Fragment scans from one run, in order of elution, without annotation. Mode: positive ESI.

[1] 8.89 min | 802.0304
(87.044 16)
(117.089 22)
(142.901 17)
(157.105 17)
(176.147 17)
(240.924 17)
(289.091 18)
(327.805 19)
(360.214 17)
(367.038 17)
(384.786 16)
(520.850 17)
(593.346 17)
(754.459 16)
(781.486 17)
(799.478 26)
(800.497 22)
(802.027 100)

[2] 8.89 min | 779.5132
(103.039 7)
(115.075 5)
(118.098 6)
(137.105 11)
(157.125 5)
(187.128 5)
(257.304 5)
(343.211 5)
(447.287 5)
(508.789 7)
(640.409 6)
(650.799 5)
(665.435 7)
(708.452 5)
(734.741 5)
(743.491 5)
(776.919 6)
(779.515 100)

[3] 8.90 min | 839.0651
(101.097 11)
(117.092 7)
(151.083 8)
(158.070 7)
(166.131 8)
(177.112 7)
(194.995 7)
(206.937 7)
(220.033 8)
(273.199 8)
(438.194 7)
(447.299 7)
(449.266 6)
(462.761 7)
(505.320 6)
(632.940 7)
(837.527 13)
(839.066 100)

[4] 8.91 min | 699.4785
(115.078 4)
(117.093 10)
(175.134 5)
(182.894 4)
(226.954 4)
(230.161 4)
(300.280 3)
(301.215 4)
(376.166 3)
(389.249 3)
(410.828 3)
(447.293 5)
(463.265 3)
(498.315 4)
(511.357 3)
(644.091 3)
(683.983 4)
(699.477 100)

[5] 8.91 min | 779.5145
(97.064 8)
(99.080 12)
(117.091 8)
(244.956 8)
(331.266 12)
(383.130 7)
(441.212 8)
(443.151 7)
(463.116 8)
(562.389 8)
(629.364 8)
(686.377 8)
(717.891 8)
(722.475 9)
(750.524 8)
(751.481 8)
(777.506 8)
(779.510 100)

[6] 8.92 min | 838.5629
(99.080 9)
(111.114 10)
(115.073 9)
(177.170 9)
(226.957 9)
(238.159 8)
(244.163 9)
(288.912 9)
(296.045 8)
(298.197 10)
(328.245 9)
(373.249 12)
(383.188 8)
(496.820 10)
(554.361 10)
(630.067 9)
(641.929 11)
(838.559 100)

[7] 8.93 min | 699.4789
(115.072 3)
(173.106 2)
(177.117 2)
(186.124 2)
(233.212 2)
(331.217 3)
(384.311 2)
(447.288 2)
(504.793 2)
(505.328 3)
(621.417 3)
(643.361 2)
(655.352 2)
(677.398 2)
(679.451 3)
(692.302 2)
(697.404 2)
(699.478 100)

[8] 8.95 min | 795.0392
(86.099 7)
(108.084 13)
(115.073 9)
(116.078 7)
(117.089 13)
(175.134 10)
(215.171 6)
(219.058 7)
(233.178 7)
(397.327 8)
(416.968 7)
(468.798 7)
(570.357 7)
(605.654 8)
(651.409 10)
(728.473 7)
(793.523 17)
(795.041 100)

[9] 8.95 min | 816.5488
(103.043 5)
(115.088 7)
(175.132 7)
(219.049 5)
(233.179 6)
(276.132 6)
(302.210 7)
(331.209 5)
(395.261 5)
(419.200 5)
(474.164 5)
(507.319 12)
(517.431 7)
(558.295 5)
(673.775 6)
(756.510 7)
(813.724 5)
(816.556 100)

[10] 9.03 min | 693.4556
(117.097 9)
(119.979 8)
(123.075 9)
(175.136 11)
(210.113 9)
(211.097 12)
(327.224 11)
(329.239 15)
(331.325 9)
(368.190 9)
(373.250 9)
(437.203 11)
(454.282 9)
(468.299 8)
(505.319 10)
(505.353 11)
(672.863 9)
(693.455 100)

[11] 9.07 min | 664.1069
(89.059 11)
(117.093 12)
(124.083 10)
(197.116 13)
(329.250 10)
(363.193 13)
(365.228 9)
(377.216 13)
(386.238 10)
(388.241 9)
(407.211 13)
(431.282 9)
(464.294 9)
(551.337 11)
(597.352 11)
(616.727 11)
(661.462 13)
(664.104 100)

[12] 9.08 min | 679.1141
(101.095 15)
(173.095 13)
(175.132 14)
(265.163 11)
(316.163 12)
(394.925 11)
(407.311 12)
(433.304 12)
(447.200 12)
(448.300 11)
(490.307 13)
(553.329 14)
(598.372 11)
(623.395 14)
(659.455 12)
(676.478 12)
(676.927 11)
(679.113 100)

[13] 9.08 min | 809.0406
(82.946 10)
(133.085 9)
(177.112 9)
(197.122 8)
(215.151 10)
(288.136 12)
(323.054 10)
(346.812 11)
(403.231 9)
(447.292 9)
(549.323 9)
(561.928 9)
(607.392 9)
(643.381 9)
(665.437 8)
(687.681 9)
(802.202 9)
(809.036 100)

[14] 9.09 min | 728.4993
(87.047 3)
(103.037 2)
(117.090 3)
(172.108 2)
(368.209 2)
(372.242 3)
(377.209 4)
(407.241 2)
(416.251 2)
(505.337 3)
(506.337 4)
(563.369 3)
(668.107 2)
(677.451 2)
(685.437 4)
(721.520 2)
(726.227 2)
(728.500 100)

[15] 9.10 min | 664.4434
(87.044 10)
(103.075 8)
(106.025 10)
(146.031 8)
(157.104 10)
(217.106 8)
(221.135 8)
(223.141 8)
(311.294 9)
(331.220 8)
(491.338 8)
(498.867 10)
(509.302 9)
(518.803 8)
(539.287 12)
(551.333 10)
(576.837 8)
(664.439 100)

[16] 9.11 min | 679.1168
(89.065 10)
(119.070 12)
(144.080 23)
(210.113 11)
(232.993 10)
(245.115 11)
(365.198 11)
(368.220 12)
(377.243 10)
(413.287 10)
(447.293 12)
(462.236 13)
(519.396 11)
(521.324 13)
(563.383 21)
(662.523 15)
(677.402 15)
(679.111 100)

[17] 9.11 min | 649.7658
(89.057 16)
(99.080 13)
(102.067 13)
(115.073 20)
(165.080 14)
(179.113 13)
(202.108 13)
(352.223 13)
(373.231 18)
(389.250 15)
(407.189 18)
(450.846 13)
(496.290 18)
(505.309 13)
(598.367 14)
(601.069 14)
(648.184 16)
(649.762 100)

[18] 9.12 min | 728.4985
(99.077 2)
(117.088 5)
(137.108 2)
(186.118 2)
(242.848 2)
(332.212 2)
(338.697 2)
(345.211 2)
(349.194 2)
(389.260 2)
(447.296 2)
(454.278 2)
(505.340 3)
(509.301 2)
(621.424 4)
(622.414 2)
(668.461 2)
(728.498 100)

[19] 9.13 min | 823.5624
(108.088 6)
(115.082 5)
(117.091 11)
(133.092 5)
(225.227 5)
(328.076 5)
(448.301 6)
(463.294 6)
(464.371 6)
(519.314 6)
(597.497 5)
(695.452 6)
(701.692 5)
(787.060 5)
(806.199 5)
(819.502 5)
(821.192 8)
(823.561 100)

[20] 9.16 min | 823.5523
(115.077 4)
(186.125 4)
(252.163 5)
(262.205 4)
(313.194 4)
(371.119 4)
(406.242 7)
(463.284 6)
(464.274 4)
(563.386 5)
(579.361 4)
(638.410 5)
(753.500 6)
(811.536 7)
(820.188 4)
(820.532 13)
(820.865 9)
(823.553 100)

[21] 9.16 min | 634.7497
(79.065 11)
(117.091 10)
(157.118 12)
(162.904 10)
(329.242 10)
(331.211 11)
(372.729 11)
(374.227 12)
(389.248 14)
(477.304 12)
(511.314 10)
(563.376 16)
(581.335 11)
(614.878 14)
(621.888 16)
(631.420 14)
(632.127 22)
(634.750 100)

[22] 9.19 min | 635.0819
(117.098 9)
(157.102 10)
(166.091 13)
(169.127 9)
(247.088 10)
(281.176 10)
(301.136 14)
(311.296 11)
(328.021 10)
(329.233 9)
(332.207 13)
(388.232 10)
(447.283 11)
(465.273 10)
(621.387 10)
(632.141 12)
(632.657 11)
(635.076 100)

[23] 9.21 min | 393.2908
(107.063 8)
(121.026 7)
(123.152 7)
(148.843 6)
(148.908 7)
(149.021 100)
(150.021 26)
(162.058 7)
(164.079 12)
(169.095 6)
(186.071 8)
(233.064 7)
(327.217 7)
(333.112 7)
(345.303 8)
(349.227 10)
(391.316 6)
(393.287 23)

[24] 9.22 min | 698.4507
(87.061 7)
(117.088 7)
(133.081 7)
(143.112 6)
(228.138 6)
(303.169 7)
(331.211 6)
(348.135 8)
(389.732 7)
(407.162 6)
(505.288 6)
(520.328 6)
(541.336 6)
(564.610 7)
(639.095 6)
(695.184 7)
(695.489 6)
(698.444 100)

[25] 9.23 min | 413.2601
(107.011 11)
(112.050 9)
(119.085 17)
(120.087 9)
(145.102 9)
(189.013 28)
(189.091 10)
(191.020 10)
(199.141 10)
(212.238 10)
(213.084 9)
(223.005 9)
(233.013 10)
(301.136 43)
(369.290 11)
(411.307 18)
(411.476 21)
(413.259 100)

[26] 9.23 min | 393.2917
(99.078 7)
(149.021 100)
(150.027 18)
(153.127 6)
(164.918 7)
(173.126 7)
(174.982 8)
(175.080 7)
(184.884 6)
(185.088 6)
(196.115 7)
(256.149 6)
(263.826 6)
(327.173 8)
(347.208 7)
(347.283 6)
(391.270 11)
(393.287 13)

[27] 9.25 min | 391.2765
(95.049 14)
(136.055 12)
(147.990 11)
(149.022 100)
(150.026 20)
(151.168 12)
(158.959 11)
(165.094 11)
(184.893 12)
(279.150 28)
(281.160 12)
(282.178 11)
(303.058 12)
(345.312 11)
(389.195 16)
(389.243 68)
(389.318 11)
(389.378 12)

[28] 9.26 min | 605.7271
(87.041 25)
(117.091 20)
(177.114 13)
(265.044 11)
(296.180 11)
(300.882 11)
(319.164 22)
(372.720 11)
(390.250 12)
(432.258 13)
(448.296 14)
(467.314 12)
(557.346 13)
(563.365 17)
(585.981 12)
(603.400 15)
(604.083 12)
(605.723 100)

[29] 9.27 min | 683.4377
(133.086 10)
(134.091 6)
(189.099 6)
(267.163 10)
(308.174 7)
(346.186 7)
(380.236 6)
(385.188 6)
(415.273 7)
(447.277 8)
(449.241 6)
(491.791 9)
(641.621 6)
(650.412 7)
(664.747 7)
(679.730 7)
(681.125 6)
(683.437 100)

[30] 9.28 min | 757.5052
(89.057 3)
(144.075 3)
(157.117 2)
(175.131 3)
(206.141 2)
(215.161 2)
(325.124 2)
(339.184 2)
(357.030 3)
(389.250 3)
(404.242 3)
(447.285 3)
(556.839 2)
(570.346 2)
(578.426 2)
(622.394 4)
(679.450 3)
(757.505 100)

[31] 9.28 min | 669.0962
(100.088 5)
(108.081 5)
(184.887 12)
(330.186 4)
(342.204 4)
(353.203 4)
(390.725 4)
(417.260 5)
(448.373 4)
(454.264 6)
(482.299 5)
(535.133 4)
(588.432 4)
(621.405 4)
(661.664 4)
(666.721 4)
(667.394 6)
(669.097 100)

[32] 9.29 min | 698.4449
(187.119 10)
(190.899 9)
(206.105 10)
(351.224 9)
(358.704 9)
(375.222 11)
(389.241 9)
(420.226 9)
(455.270 12)
(484.299 10)
(505.317 11)
(549.319 9)
(555.343 10)
(639.733 10)
(644.377 10)
(654.076 15)
(690.464 9)
(698.442 100)

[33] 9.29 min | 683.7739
(117.086 8)
(157.118 8)
(296.193 8)
(328.206 8)
(380.237 8)
(389.251 27)
(419.219 13)
(437.235 10)
(447.291 9)
(519.333 10)
(527.298 14)
(549.274 8)
(636.399 13)
(638.738 8)
(647.404 8)
(663.753 8)
(677.451 10)
(683.771 100)

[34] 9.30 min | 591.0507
(103.045 7)
(117.088 12)
(148.979 8)
(157.126 7)
(175.135 8)
(184.888 9)
(284.810 16)
(333.178 11)
(371.241 9)
(389.251 11)
(447.290 13)
(449.236 9)
(487.304 8)
(496.311 7)
(586.346 8)
(588.399 8)
(589.420 8)
(591.047 100)

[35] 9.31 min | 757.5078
(99.079 2)
(117.089 3)
(131.970 1)
(175.130 1)
(186.121 2)
(188.103 1)
(284.812 2)
(371.231 1)
(389.247 3)
(463.271 2)
(490.302 1)
(505.328 2)
(679.442 2)
(732.132 1)
(737.488 2)
(738.477 2)
(755.450 2)
(757.508 100)

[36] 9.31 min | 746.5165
(115.073 31)
(117.088 97)
(175.132 60)
(314.197 29)
(331.208 33)
(389.246 56)
(390.249 28)
(437.183 31)
(447.288 100)
(448.287 39)
(503.306 34)
(505.328 83)
(563.367 51)
(564.367 31)
(621.408 53)
(622.418 30)
(679.453 27)
(737.493 34)

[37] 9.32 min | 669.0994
(87.041 6)
(117.088 7)
(134.091 7)
(175.129 6)
(184.884 6)
(315.193 6)
(330.198 6)
(402.735 6)
(403.242 8)
(411.241 8)
(418.245 7)
(467.310 5)
(577.381 6)
(621.412 11)
(648.058 7)
(666.646 6)
(667.393 15)
(669.099 100)

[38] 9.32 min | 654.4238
(89.057 6)
(133.083 7)
(157.116 7)
(162.908 7)
(173.081 7)
(184.887 7)
(313.192 8)
(317.196 8)
(344.215 6)
(389.231 9)
(409.268 9)
(410.745 9)
(447.277 8)
(453.264 9)
(479.275 8)
(535.341 6)
(616.237 6)
(654.422 100)

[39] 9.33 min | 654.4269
(115.074 6)
(117.089 5)
(150.096 3)
(177.115 5)
(184.887 4)
(300.905 3)
(322.198 4)
(349.230 3)
(389.246 3)
(404.155 4)
(405.243 4)
(483.303 4)
(490.817 3)
(505.331 4)
(535.364 4)
(545.336 3)
(597.729 3)
(654.426 100)

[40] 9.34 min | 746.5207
(117.090 56)
(175.135 80)
(186.126 44)
(233.174 52)
(313.197 49)
(331.208 66)
(371.244 55)
(389.248 67)
(447.285 86)
(448.294 52)
(503.317 43)
(505.336 91)
(506.335 59)
(561.361 43)
(563.373 70)
(621.412 100)
(679.449 85)
(737.499 59)

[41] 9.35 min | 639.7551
(78.920 9)
(175.133 8)
(233.172 8)
(242.842 8)
(331.214 8)
(337.202 8)
(344.196 8)
(349.180 9)
(388.237 8)
(405.243 10)
(410.253 9)
(419.264 10)
(433.274 20)
(570.764 9)
(609.369 9)
(623.381 11)
(637.418 8)
(639.750 100)

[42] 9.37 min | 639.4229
(115.072 5)
(117.090 6)
(133.085 6)
(293.188 4)
(311.292 5)
(331.214 5)
(337.697 4)
(389.247 4)
(396.244 6)
(408.235 6)
(431.286 5)
(447.289 8)
(448.263 5)
(505.337 5)
(537.330 5)
(615.086 4)
(621.413 6)
(639.422 100)

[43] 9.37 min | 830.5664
(99.084 4)
(101.100 3)
(115.074 3)
(117.088 3)
(175.131 4)
(186.123 4)
(197.114 5)
(244.165 5)
(332.218 3)
(389.255 3)
(419.259 3)
(447.298 4)
(448.280 3)
(491.324 3)
(621.415 3)
(679.469 4)
(822.774 3)
(830.565 100)

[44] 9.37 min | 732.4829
(108.083 5)
(117.089 5)
(124.085 5)
(133.088 5)
(144.078 9)
(166.091 5)
(173.099 4)
(215.167 5)
(284.812 5)
(308.109 4)
(325.211 4)
(395.219 4)
(527.334 4)
(571.333 4)
(619.324 4)
(678.441 5)
(697.582 4)
(732.480 100)

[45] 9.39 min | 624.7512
(291.939 4)
(389.248 5)
(393.970 4)
(475.992 5)
(477.992 4)
(540.007 21)
(558.018 8)
(621.428 5)
(622.033 100)
(623.033 22)
(624.751 47)

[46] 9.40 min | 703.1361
(117.094 6)
(133.087 5)
(157.122 6)
(226.955 4)
(234.179 5)
(255.160 4)
(305.154 6)
(389.238 6)
(396.237 5)
(432.263 5)
(433.285 5)
(497.843 5)
(525.338 5)
(579.393 5)
(595.387 5)
(610.088 5)
(696.475 5)
(703.134 100)

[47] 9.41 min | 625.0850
(117.090 6)
(233.174 6)
(331.211 6)
(389.253 7)
(447.296 6)
(461.298 10)
(477.990 11)
(487.322 8)
(490.310 7)
(505.335 7)
(540.010 13)
(558.019 9)
(563.381 7)
(609.383 8)
(622.033 81)
(623.033 45)
(623.382 18)
(625.084 100)

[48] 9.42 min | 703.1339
(89.060 4)
(133.085 3)
(158.967 4)
(249.168 4)
(327.229 4)
(352.219 3)
(374.706 3)
(375.225 4)
(389.252 4)
(396.243 3)
(463.288 3)
(532.893 3)
(563.351 5)
(623.409 3)
(700.095 4)
(701.414 3)
(701.453 3)
(703.130 100)

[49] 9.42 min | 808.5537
(117.090 3)
(177.117 3)
(360.686 2)
(375.236 2)
(397.239 2)
(433.272 5)
(434.287 3)
(447.295 3)
(491.317 5)
(549.360 3)
(550.364 3)
(563.369 3)
(607.390 2)
(621.421 2)
(724.483 3)
(766.158 3)
(805.520 4)
(808.556 100)

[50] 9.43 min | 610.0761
(79.062 8)
(117.091 12)
(133.085 10)
(157.122 9)
(197.114 10)
(284.809 8)
(296.209 8)
(313.204 7)
(377.216 10)
(389.253 8)
(410.256 11)
(429.282 9)
(438.290 9)
(447.294 9)
(468.299 8)
(524.842 8)
(605.429 9)
(610.073 100)

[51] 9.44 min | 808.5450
(81.068 2)
(99.077 3)
(115.074 3)
(144.081 2)
(175.131 4)
(187.124 2)
(206.138 2)
(447.288 3)
(487.318 2)
(607.396 2)
(621.406 3)
(623.399 2)
(638.924 2)
(665.428 2)
(724.469 2)
(766.484 3)
(805.862 2)
(808.545 100)

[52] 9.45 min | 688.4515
(117.087 8)
(133.083 6)
(242.845 4)
(322.693 3)
(327.230 4)
(331.210 4)
(408.220 4)
(438.268 4)
(447.287 6)
(447.779 4)
(463.279 4)
(475.299 4)
(479.279 5)
(507.325 4)
(533.841 5)
(563.363 4)
(634.410 3)
(688.450 100)

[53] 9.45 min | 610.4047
(175.126 8)
(213.009 4)
(233.175 5)
(352.226 4)
(373.221 6)
(377.211 7)
(389.243 6)
(391.224 5)
(435.248 5)
(439.268 5)
(445.750 5)
(449.266 5)
(482.318 6)
(511.828 6)
(563.370 9)
(583.391 4)
(607.400 6)
(610.400 100)

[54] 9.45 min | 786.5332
(99.081 2)
(117.090 2)
(157.119 2)
(233.172 2)
(291.211 2)
(371.230 2)
(389.249 2)
(447.291 5)
(448.290 3)
(505.333 2)
(506.336 2)
(563.367 3)
(622.415 4)
(737.486 2)
(766.152 3)
(766.851 2)
(767.161 2)
(786.533 100)

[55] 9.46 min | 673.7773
(87.045 5)
(115.075 7)
(139.073 5)
(319.170 7)
(359.214 5)
(388.746 5)
(389.248 12)
(391.229 7)
(405.252 5)
(429.280 5)
(439.786 6)
(447.276 6)
(449.264 6)
(651.424 5)
(668.519 5)
(671.924 6)
(672.174 10)
(673.772 100)

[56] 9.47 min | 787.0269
(117.090 2)
(157.119 2)
(175.128 1)
(233.170 2)
(389.243 2)
(390.248 1)
(447.282 2)
(505.326 2)
(531.336 1)
(563.360 2)
(621.406 1)
(622.410 1)
(737.491 1)
(766.146 2)
(766.494 2)
(766.833 1)
(785.508 1)
(787.026 100)

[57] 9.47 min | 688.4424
(99.078 5)
(117.087 7)
(133.082 5)
(175.128 5)
(197.123 6)
(233.170 6)
(360.724 5)
(361.220 5)
(381.238 5)
(389.205 6)
(403.240 6)
(449.243 4)
(505.323 7)
(563.353 5)
(570.360 5)
(683.543 4)
(685.421 5)
(688.442 100)

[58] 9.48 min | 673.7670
(89.059 4)
(115.073 4)
(133.081 4)
(331.200 3)
(347.202 4)
(361.211 4)
(375.225 4)
(391.224 4)
(405.256 3)
(461.284 4)
(475.282 3)
(505.320 3)
(519.330 4)
(556.870 3)
(563.357 3)
(671.909 4)
(672.179 4)
(673.767 100)

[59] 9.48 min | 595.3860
(117.090 9)
(133.086 10)
(175.130 11)
(191.130 5)
(217.098 8)
(233.171 6)
(312.321 6)
(409.777 6)
(446.283 8)
(463.285 5)
(467.016 6)
(475.290 6)
(506.336 6)
(507.336 6)
(563.375 13)
(565.348 7)
(592.664 8)
(595.384 100)

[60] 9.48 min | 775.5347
(117.087 45)
(118.092 25)
(157.122 27)
(175.129 64)
(233.171 28)
(255.152 42)
(331.204 30)
(389.246 71)
(445.271 32)
(447.282 100)
(505.323 82)
(545.356 29)
(561.342 41)
(563.370 49)
(621.407 61)
(679.448 69)
(680.448 27)
(737.490 65)

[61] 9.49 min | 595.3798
(87.038 7)
(97.065 6)
(117.088 7)
(132.076 8)
(186.124 6)
(313.190 9)
(333.177 7)
(347.193 10)
(373.221 10)
(388.742 9)
(389.242 10)
(429.242 6)
(463.274 8)
(486.338 7)
(504.315 9)
(505.320 13)
(563.366 7)
(595.379 100)

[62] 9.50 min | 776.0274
(99.078 27)
(117.088 51)
(157.118 31)
(175.129 54)
(177.114 28)
(186.120 52)
(233.169 25)
(255.146 28)
(313.189 46)
(331.198 46)
(389.245 60)
(390.243 23)
(447.278 92)
(505.321 100)
(563.362 85)
(621.397 78)
(679.443 65)
(680.436 47)

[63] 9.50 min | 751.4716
(144.078 5)
(175.127 6)
(177.106 10)
(283.161 5)
(386.367 5)
(393.190 4)
(462.261 7)
(463.270 5)
(495.266 4)
(497.308 5)
(498.293 7)
(526.313 4)
(579.355 4)
(653.383 4)
(679.457 5)
(727.427 5)
(749.469 4)
(751.472 100)

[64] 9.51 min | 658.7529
(117.088 6)
(339.169 3)
(375.218 5)
(389.242 5)
(405.234 3)
(407.210 7)
(433.274 4)
(447.275 4)
(448.279 4)
(537.311 3)
(565.818 3)
(609.079 4)
(616.378 3)
(616.460 4)
(640.173 3)
(653.390 4)
(658.752 100)

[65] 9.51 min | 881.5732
(118.090 4)
(133.080 3)
(159.144 4)
(175.129 7)
(191.122 6)
(299.246 4)
(361.211 3)
(405.234 8)
(447.274 3)
(503.313 4)
(521.313 4)
(680.914 3)
(737.477 4)
(753.465 4)
(826.838 3)
(856.405 3)
(859.555 3)
(881.576 100)

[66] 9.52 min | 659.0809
(89.055 5)
(115.069 4)
(117.083 4)
(175.126 5)
(331.199 5)
(351.235 3)
(374.217 4)
(380.231 4)
(389.236 4)
(395.241 3)
(483.426 3)
(483.780 4)
(493.264 4)
(513.307 4)
(607.383 3)
(642.780 4)
(654.404 4)
(659.078 100)

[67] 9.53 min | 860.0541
(99.078 2)
(101.094 2)
(118.091 2)
(157.093 2)
(157.111 2)
(157.127 3)
(178.066 2)
(361.203 3)
(447.289 2)
(477.293 3)
(594.378 2)
(709.441 2)
(767.494 2)
(797.518 2)
(812.142 2)
(815.164 3)
(815.874 2)
(860.056 100)

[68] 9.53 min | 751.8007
(144.071 4)
(215.136 4)
(281.184 4)
(349.174 5)
(381.214 6)
(391.219 4)
(393.191 5)
(483.283 4)
(484.278 6)
(491.290 4)
(509.309 5)
(527.312 4)
(534.312 6)
(711.342 5)
(714.962 4)
(741.433 4)
(749.800 4)
(751.800 100)

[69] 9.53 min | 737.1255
(157.116 3)
(410.240 3)
(440.257 2)
(449.256 3)
(454.771 3)
(477.284 3)
(483.780 3)
(491.289 3)
(527.305 3)
(533.825 4)
(534.321 3)
(556.329 2)
(563.311 3)
(609.344 3)
(621.389 3)
(688.765 4)
(719.770 3)
(737.124 100)

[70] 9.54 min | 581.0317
(94.065 5)
(107.963 5)
(265.223 5)
(308.676 5)
(313.184 7)
(318.143 5)
(322.187 5)
(326.214 5)
(347.189 5)
(371.217 6)
(389.231 5)
(395.237 5)
(419.254 6)
(521.325 5)
(559.278 5)
(579.092 5)
(579.323 19)
(581.029 100)

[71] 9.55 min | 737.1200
(89.054 4)
(115.069 4)
(117.087 4)
(144.072 4)
(157.114 4)
(289.144 5)
(410.242 4)
(469.272 4)
(498.278 4)
(512.798 4)
(548.312 4)
(556.323 4)
(562.344 4)
(593.355 4)
(637.365 4)
(683.075 4)
(688.407 5)
(737.120 100)

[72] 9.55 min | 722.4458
(99.077 4)
(117.085 7)
(172.096 7)
(233.165 4)
(323.180 4)
(363.184 4)
(403.223 4)
(405.227 4)
(424.257 4)
(454.250 4)
(454.772 4)
(519.315 4)
(570.836 5)
(579.192 4)
(639.362 4)
(642.376 4)
(700.414 4)
(722.442 100)

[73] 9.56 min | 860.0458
(90.974 3)
(136.055 2)
(195.769 3)
(201.120 3)
(361.210 4)
(505.314 3)
(535.340 4)
(539.097 2)
(594.362 3)
(621.391 3)
(673.725 2)
(722.118 3)
(724.455 3)
(741.829 4)
(745.760 3)
(814.828 4)
(816.168 4)
(860.048 100)

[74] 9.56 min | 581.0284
(108.080 10)
(193.000 13)
(197.109 12)
(213.075 11)
(301.129 26)
(313.186 13)
(326.948 10)
(373.227 10)
(387.223 19)
(424.252 10)
(438.276 11)
(447.391 11)
(561.777 11)
(569.355 10)
(571.800 10)
(576.086 10)
(579.331 45)
(581.026 100)

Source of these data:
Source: Mus musculus
Instrument: maXis
Material: feces
Treatment: HMO in drinking water
Time: day of treatment: d5
Method: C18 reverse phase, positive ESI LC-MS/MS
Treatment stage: Treatment
